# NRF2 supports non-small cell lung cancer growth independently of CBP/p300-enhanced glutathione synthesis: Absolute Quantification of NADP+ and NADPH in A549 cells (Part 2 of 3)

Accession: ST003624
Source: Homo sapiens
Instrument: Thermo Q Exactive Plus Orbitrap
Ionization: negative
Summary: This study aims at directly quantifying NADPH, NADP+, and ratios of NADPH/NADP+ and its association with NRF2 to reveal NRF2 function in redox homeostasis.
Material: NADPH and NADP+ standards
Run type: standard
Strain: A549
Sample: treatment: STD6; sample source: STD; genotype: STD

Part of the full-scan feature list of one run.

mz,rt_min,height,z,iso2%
613.003,1.75,2.9e4,-,-
163.040,1.75,2.8e4,-,-
234.928,1.75,2.8e4,-,-
80.965,1.76,7.2e4,-,-
216.973,1.76,5.2e4,-,-
61.020,1.76,8.0e4,-,-
216.983,1.76,6.7e4,-,-
158.989,1.77,4.1e4,-,-
73.030,1.77,4.7e5,-,-
483.297,1.77,2.9e4,-,-
132.982,1.78,1.0e6,-,-
94.981,1.78,8.9e5,-,-
76.970,1.78,3.5e5,-,-
172.081,1.78,3.0e5,-,-
509.313,1.78,3.9e4,-,-
286.974,1.78,3.1e4,-,-
157.054,1.78,6.6e4,-,-
217.030,1.78,4.5e4,-,-
537.344,1.78,4.1e4,-,-
201.979,1.78,3.0e4,-,-
141.012,1.79,3.5e5,-,-
141.012,1.79,3.2e5,-,-
202.978,1.79,8.6e4,-,-
126.997,1.79,4.9e4,-,-
223.029,1.79,3.3e4,-,-
220.960,1.79,2.8e4,-,-
114.056,1.79,2.8e4,-,-
112.052,1.80,3.1e4,-,-
150.003,1.80,3.7e4,-,-
236.166,1.80,2.7e4,-,-
101.061,1.81,3.4e4,-,-
362.982,1.81,3.1e4,-,-
172.098,1.82,1.2e5,-,-
149.061,1.82,2.8e4,-,-
525.344,1.82,2.7e4,-,-
216.914,1.82,2.6e4,-,-
132.982,1.82,1.1e6,-,-
202.030,1.82,6.3e4,-,-
126.997,1.82,4.9e4,-,-
60.993,1.82,2.9e4,-,-
155.002,1.83,2.0e5,-,-
116.026,1.83,6.6e4,-,-
161.981,1.83,3.3e4,-,-
186.113,1.83,3.1e4,-,-
336.898,1.83,2.9e4,-,-
160.912,1.83,2.7e4,-,-
202.978,1.83,8.9e4,-,-
199.007,1.83,3.3e4,-,-
192.911,1.83,3.2e4,-,-
74.033,1.83,3.2e4,-,-
125.043,1.83,3.1e4,-,-
135.971,1.84,9.6e5,-,-
562.960,1.84,9.4e4,-,-
154.942,1.84,6.6e4,-,-
156.050,1.84,5.0e4,-,-
154.954,1.84,4.8e4,-,-
235.083,1.84,3.9e4,-,-
556.943,1.84,3.7e4,-,-
416.980,1.84,3.0e4,-,-
199.107,1.84,2.8e4,-,-
163.040,1.84,3.1e4,-,-
189.008,1.85,7.9e4,-,-
141.035,1.85,3.3e4,-,-
185.119,1.85,2.9e4,-,-
553.339,1.85,2.8e4,-,-
73.030,1.85,4.5e5,-,-
136.975,1.85,5.9e4,-,-
75.009,1.85,2.8e4,-,-
574.968,1.85,2.7e4,-,-
132.982,1.86,1.2e6,-,-
119.035,1.86,5.5e4,-,-
216.977,1.86,5.1e4,-,-
215.995,1.86,3.8e4,-,-
138.934,1.86,3.5e4,-,-
269.185,1.86,3.5e4,-,-
160.008,1.86,3.1e4,-,-
434.300,1.86,3.1e4,-,-
196.903,1.86,2.9e4,-,-
209.045,1.86,2.9e4,-,-
286.081,1.86,2.8e4,-,-
299.014,1.86,5.1e4,-,-
149.046,1.86,3.2e4,-,-
115.004,1.86,3.1e4,-,-
76.970,1.87,3.5e5,-,-
264.946,1.87,5.9e4,-,-
217.033,1.87,5.8e4,-,-
225.024,1.87,3.7e4,-,-
310.956,1.87,3.0e4,-,-
95.025,1.87,2.6e4,-,-
644.963,1.87,1.0e5,-,-
141.026,1.87,7.9e4,-,-
126.997,1.87,4.6e4,-,-
172.110,1.87,3.6e4,-,-
141.033,1.87,3.5e4,-,-
253.075,1.87,3.1e4,-,-
286.995,1.87,3.1e4,-,-
312.172,1.87,3.0e4,-,-
207.030,1.88,3.8e4,-,-
165.056,1.88,3.8e4,-,-
132.982,1.88,1.3e6,-,-
73.030,1.89,4.4e5,-,-
158.064,1.89,2.8e4,-,-
242.176,1.89,2.7e4,-,-
217.029,1.89,6.0e4,-,-
216.973,1.89,5.8e4,-,-
365.032,1.89,3.8e4,-,-
94.030,1.89,3.2e4,-,-
138.020,1.89,2.8e4,-,-
172.081,1.90,3.1e5,-,-
172.081,1.90,2.9e5,-,-
202.978,1.90,1.1e5,-,-
606.987,1.90,5.7e4,-,-
174.985,1.90,5.4e4,-,-
385.002,1.90,3.0e4,-,-
94.981,1.91,8.5e5,-,-
217.027,1.91,8.0e4,-,-
61.021,1.91,7.7e4,-,-
261.186,1.91,3.9e4,-,-
416.980,1.91,3.2e4,-,-
802.951,1.91,3.1e4,-,-
223.029,1.91,3.1e4,-,-
217.092,1.91,2.9e4,-,-
85.030,1.91,2.8e4,-,-
615.988,1.91,2.7e4,-,-
496.988,1.91,1.3e5,-,-
216.980,1.91,8.3e4,-,-
157.054,1.91,6.0e4,-,-
240.151,1.91,3.5e4,-,-
156.991,1.92,4.2e5,-,-
77.970,1.92,3.4e4,-,-
217.035,1.92,6.2e4,-,-
248.978,1.92,4.2e4,-,-
525.308,1.92,3.1e4,-,-
216.969,1.93,5.5e4,-,-
60.993,1.93,3.8e4,-,-
382.982,1.93,3.2e4,-,-
118.970,1.93,2.9e4,-,-
115.031,1.93,2.7e4,-,-
221.002,1.93,2.7e4,-,-
94.981,1.93,9.8e5,-,-
73.030,1.93,4.5e5,-,-
288.984,1.93,4.0e4,-,-
168.016,1.93,3.0e4,-,-
126.997,1.94,3.9e4,-,-
285.026,1.94,3.1e4,-,-
192.965,1.94,2.9e4,-,-
62.986,1.94,2.9e4,-,-
157.054,1.94,4.3e4,-,-
142.018,1.94,3.0e4,-,-
299.013,1.95,6.6e4,-,-
284.031,1.95,3.1e4,-,-
155.947,1.95,8.0e5,-,-
239.060,1.95,3.0e4,-,-
241.217,1.95,3.0e4,-,-
101.061,1.95,2.8e4,-,-
125.043,1.96,4.0e4,-,-
217.023,1.96,1.1e5,-,-
158.046,1.96,8.6e4,-,-
802.951,1.96,3.6e4,-,-
286.995,1.96,3.2e4,-,-
94.981,1.97,9.2e5,-,-
176.997,1.97,9.2e4,-,-
172.073,1.97,5.3e4,-,-
109.041,1.97,3.1e4,-,-
73.030,1.97,4.4e5,-,-
136.937,1.97,4.1e5,-,-
414.985,1.97,1.6e5,-,-
141.028,1.97,5.7e4,-,-
559.951,1.97,4.5e4,-,-
203.001,1.97,4.0e4,-,-
287.151,1.97,3.5e4,-,-
234.928,1.97,3.4e4,-,-
269.185,1.97,3.2e4,-,-
383.014,1.97,3.0e4,-,-
132.982,1.98,1.4e6,-,-
155.947,1.98,8.6e5,-,-
135.971,1.98,8.4e5,-,-
217.014,1.98,7.4e5,-,-
202.998,1.98,9.9e4,-,-
364.969,1.98,6.7e4,-,-
540.002,1.98,5.8e4,-,-
603.961,1.98,3.8e4,-,-
653.936,1.98,3.6e4,-,-
572.974,1.98,3.5e4,-,-
242.979,1.98,3.2e4,-,-
641.955,1.98,3.2e4,-,-
385.002,1.98,2.9e4,-,-
210.008,1.99,3.8e4,-,-
75.009,1.99,3.3e4,-,-
131.035,1.99,3.1e4,-,-
141.012,1.99,3.6e5,-,-
141.013,1.99,3.4e5,-,-
208.065,1.99,4.1e4,-,-
118.030,1.99,3.5e4,-,-
196.904,1.99,3.2e4,-,-
379.989,1.99,3.1e4,-,-
381.009,2.00,9.6e5,-,-
224.993,2.00,2.3e5,-,-
202.978,2.00,1.0e5,-,-
172.101,2.00,6.9e4,-,-
